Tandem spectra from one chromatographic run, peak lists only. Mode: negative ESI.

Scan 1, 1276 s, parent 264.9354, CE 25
m/z | Rel. Int.
---: | ---:
112.9849 | 1000
214.3502 | 15

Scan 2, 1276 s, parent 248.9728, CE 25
m/z | Rel. Int.
---: | ---:
112.9849 | 1000
180.9728 | 17
248.9741 | 261

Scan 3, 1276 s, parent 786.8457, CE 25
m/z | Rel. Int.
---: | ---:
102.9558 | 42
112.9850 | 274
129.9751 | 58
173.9294 | 41
174.9562 | 416
180.9734 | 53
225.8987 | 41
226.9656 | 52
242.9443 | 1000
248.9615 | 77
270.3035 | 39
294.9532 | 37
310.9323 | 524
378.9197 | 294
446.9117 | 86
495.2458 | 39
750.0242 | 39

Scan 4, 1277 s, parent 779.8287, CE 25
m/z | Rel. Int.
---: | ---:
102.9562 | 64
112.9849 | 1000
180.9734 | 200
190.1018 | 49
235.9262 | 177
248.9613 | 549
272.7479 | 52
301.9027 | 103
303.9283 | 57
316.9496 | 230
371.9107 | 77
550.9274 | 53
597.2164 | 51
634.2912 | 62

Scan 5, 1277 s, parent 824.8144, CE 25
m/z | Rel. Int.
---: | ---:
102.9561 | 131
109.9562 | 95
112.9850 | 1000
180.9728 | 309
213.9073 | 262
228.7693 | 90
232.9922 | 100
248.9614 | 842
280.9200 | 257
290.9509 | 200
316.9502 | 476
348.9099 | 141
384.9351 | 126
416.8946 | 419
452.9280 | 106
484.8851 | 152

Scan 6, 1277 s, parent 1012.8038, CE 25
m/z | Rel. Int.
---: | ---:
102.9560 | 140
112.9849 | 953
129.9751 | 117
170.0236 | 91
180.9732 | 334
217.9107 | 99
248.9613 | 1000
316.9498 | 811
384.9382 | 404
452.9246 | 303
520.9104 | 231

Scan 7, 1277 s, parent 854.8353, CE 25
m/z | Rel. Int.
---: | ---:
86.1004 | 52
112.9850 | 457
139.8765 | 66
157.0117 | 59
174.9564 | 418
180.9741 | 60
204.2241 | 62
226.9665 | 119
242.9438 | 1000
248.9615 | 122
291.9063 | 60
310.9319 | 629
316.9485 | 77
378.9198 | 645
446.9079 | 134
457.1640 | 71

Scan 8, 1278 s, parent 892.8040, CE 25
m/z | Rel. Int.
---: | ---:
102.9561 | 157
104.9023 | 107
112.9850 | 1000
180.9734 | 279
238.9299 | 107
248.9612 | 881
280.9218 | 233
301.9562 | 200
316.9491 | 571
348.9082 | 233
384.9370 | 180
416.8982 | 319
428.0632 | 124
690.7781 | 155
780.1750 | 130

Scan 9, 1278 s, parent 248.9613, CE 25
m/z | Rel. Int.
---: | ---:
112.9849 | 1000
180.9733 | 14

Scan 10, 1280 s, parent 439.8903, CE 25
m/z | Rel. Int.
---: | ---:
103.9194 | 64
104.9944 | 33
112.9849 | 169
145.9306 | 58
235.9004 | 58
235.9267 | 1000

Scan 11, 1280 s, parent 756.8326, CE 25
m/z | Rel. Int.
---: | ---:
102.9563 | 117
112.9848 | 1000
126.0680 | 78
129.9759 | 92
180.9732 | 308
212.9331 | 163
222.9622 | 118
248.9613 | 717
280.9214 | 501
290.9494 | 137
316.9489 | 278
348.9094 | 296
416.8966 | 474
484.8810 | 166

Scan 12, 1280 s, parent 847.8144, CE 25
m/z | Rel. Int.
---: | ---:
86.8672 | 83
112.9848 | 1000
140.9066 | 92
180.9732 | 229
248.9619 | 508
301.9463 | 154
302.1047 | 86
316.9527 | 192
417.4167 | 80
772.9208 | 91

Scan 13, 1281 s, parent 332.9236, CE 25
m/z | Rel. Int.
---: | ---:
112.9850 | 1000
180.9732 | 69
215.2589 | 19
265.1492 | 24

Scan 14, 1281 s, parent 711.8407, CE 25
m/z | Rel. Int.
---: | ---:
112.9849 | 1000
180.9729 | 344
217.9142 | 96
235.9271 | 203
248.9612 | 584
303.9259 | 110
316.9493 | 166
340.2579 | 72
485.0540 | 70
532.1953 | 63
563.4346 | 66

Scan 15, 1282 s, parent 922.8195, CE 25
m/z | Rel. Int.
---: | ---:
83.0504 | 103
112.9848 | 630
129.9757 | 111
158.9773 | 120
174.9565 | 386
180.9725 | 152
213.9324 | 246
242.9442 | 1000
248.9618 | 145
276.1737 | 104
310.9322 | 651
378.9189 | 873
446.9086 | 227
511.5207 | 133
514.8997 | 173
563.3979 | 121

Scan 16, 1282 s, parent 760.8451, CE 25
m/z | Rel. Int.
---: | ---:
75.9433 | 78
98.9748 | 101
112.9850 | 759
174.9563 | 112
180.9730 | 114
216.9433 | 289
242.9462 | 141
248.9611 | 124
284.9328 | 1000
352.9209 | 903
420.9102 | 315
444.1170 | 94
524.0388 | 117

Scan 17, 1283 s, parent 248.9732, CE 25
m/z | Rel. Int.
---: | ---:
112.9850 | 1000
180.9730 | 18
248.9741 | 311

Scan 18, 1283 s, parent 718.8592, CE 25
m/z | Rel. Int.
---: | ---:
85.0235 | 25
94.8671 | 25
112.9850 | 171
129.9753 | 43
134.0663 | 25
158.9772 | 58
174.9561 | 535
180.7942 | 24
180.9729 | 33
213.0321 | 22
226.9669 | 60
242.9441 | 1000
248.9617 | 58
310.9321 | 488
378.9195 | 227
446.9083 | 47
494.2498 | 25

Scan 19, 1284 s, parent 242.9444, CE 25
m/z | Rel. Int.
---: | ---:
146.9608 | 273
174.9559 | 1000
189.0084 | 17

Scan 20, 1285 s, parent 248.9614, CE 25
m/z | Rel. Int.
---: | ---:
112.9849 | 1000
180.9113 | 18
180.9731 | 17

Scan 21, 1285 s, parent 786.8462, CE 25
m/z | Rel. Int.
---: | ---:
112.9850 | 324
128.9931 | 64
158.9767 | 50
174.9562 | 493
197.9593 | 43
225.2151 | 58
226.9662 | 104
242.9443 | 1000
269.9124 | 52
310.9320 | 529
378.9197 | 417

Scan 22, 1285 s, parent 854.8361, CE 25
m/z | Rel. Int.
---: | ---:
112.9848 | 429
116.0402 | 96
123.8904 | 83
129.9754 | 144
135.0504 | 73
153.9590 | 82
174.9562 | 420
242.9442 | 1000
248.9608 | 161
310.9328 | 686
334.8301 | 86
353.9235 | 85
362.9496 | 91
378.9217 | 479
443.6844 | 83
446.9094 | 127
584.8671 | 94
666.9849 | 88
852.4591 | 102

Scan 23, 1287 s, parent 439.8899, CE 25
m/z | Rel. Int.
---: | ---:
103.9196 | 58
112.9850 | 178
214.0368 | 91
214.0607 | 111
220.7941 | 55
235.9265 | 1000
301.9088 | 62

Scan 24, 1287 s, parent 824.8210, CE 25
m/z | Rel. Int.
---: | ---:
85.9950 | 150
102.9559 | 188
112.9849 | 1000
129.9757 | 190
180.9726 | 210
219.9478 | 165
248.9625 | 532
280.9204 | 266
316.9491 | 226
348.9086 | 335
407.4208 | 159
416.8973 | 631
537.7239 | 192
626.0693 | 177
647.1367 | 180

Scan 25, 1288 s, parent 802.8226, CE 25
m/z | Rel. Int.
---: | ---:
102.9564 | 121
112.9850 | 538
129.9627 | 107
129.9749 | 126
174.9559 | 479
242.9434 | 1000
248.9621 | 191
258.9322 | 224
310.9323 | 419
326.9181 | 343
355.8053 | 120
378.9195 | 452
394.9096 | 268
462.8914 | 160
576.3408 | 126
664.0889 | 147
747.8250 | 116

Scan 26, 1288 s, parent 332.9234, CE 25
m/z | Rel. Int.
---: | ---:
112.9849 | 1000
174.9563 | 14
180.9731 | 74
196.8861 | 12
215.2235 | 16
224.9560 | 11
264.9409 | 12
265.1487 | 29
293.9344 | 12

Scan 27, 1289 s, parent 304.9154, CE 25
m/z | Rel. Int.
---: | ---:
112.9846 | 14
146.9608 | 162
174.9560 | 1000
276.9196 | 13
304.9147 | 29

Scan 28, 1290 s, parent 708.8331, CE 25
m/z | Rel. Int.
---: | ---:
95.0401 | 133
102.9559 | 210
112.9850 | 773
129.9747 | 170
164.9274 | 286
174.9566 | 513
182.2253 | 167
183.8907 | 145
205.0473 | 146
208.2452 | 183
209.7725 | 148
216.9448 | 221
232.9153 | 506
235.9065 | 158
242.9444 | 422
284.9330 | 1000
300.9055 | 471
352.9196 | 439
368.8896 | 382
386.6504 | 148
420.9083 | 171
436.8927 | 192
438.3276 | 135

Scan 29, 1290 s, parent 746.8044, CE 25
m/z | Rel. Int.
---: | ---:
78.9208 | 144
102.9562 | 290
112.9849 | 1000
182.2056 | 148
254.9187 | 204
322.9058 | 348
338.8838 | 172
346.6899 | 161
390.8945 | 302
406.8674 | 282
501.9002 | 164
542.8395 | 189

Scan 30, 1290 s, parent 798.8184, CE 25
m/z | Rel. Int.
---: | ---:
102.9561 | 309
112.9849 | 1000
191.8951 | 162
217.9132 | 220
238.9348 | 252
248.9613 | 368
254.9178 | 184
280.9195 | 177
306.9217 | 221
322.9048 | 439
390.8963 | 615
442.8335 | 191
458.8800 | 461
526.8818 | 211

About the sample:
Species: Homo sapiens
Mass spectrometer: ABI Sciex 6600 TripleTOF
Run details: strain: PLC/PRF/5 (PLC) hepatocellular carcinoma cell line; genotype: wild type; material: Cultured cells; chromatography: HILIC; ACQUITY UPLC BEH Amide (100 x 2.1mm,1.7um)
Dataset: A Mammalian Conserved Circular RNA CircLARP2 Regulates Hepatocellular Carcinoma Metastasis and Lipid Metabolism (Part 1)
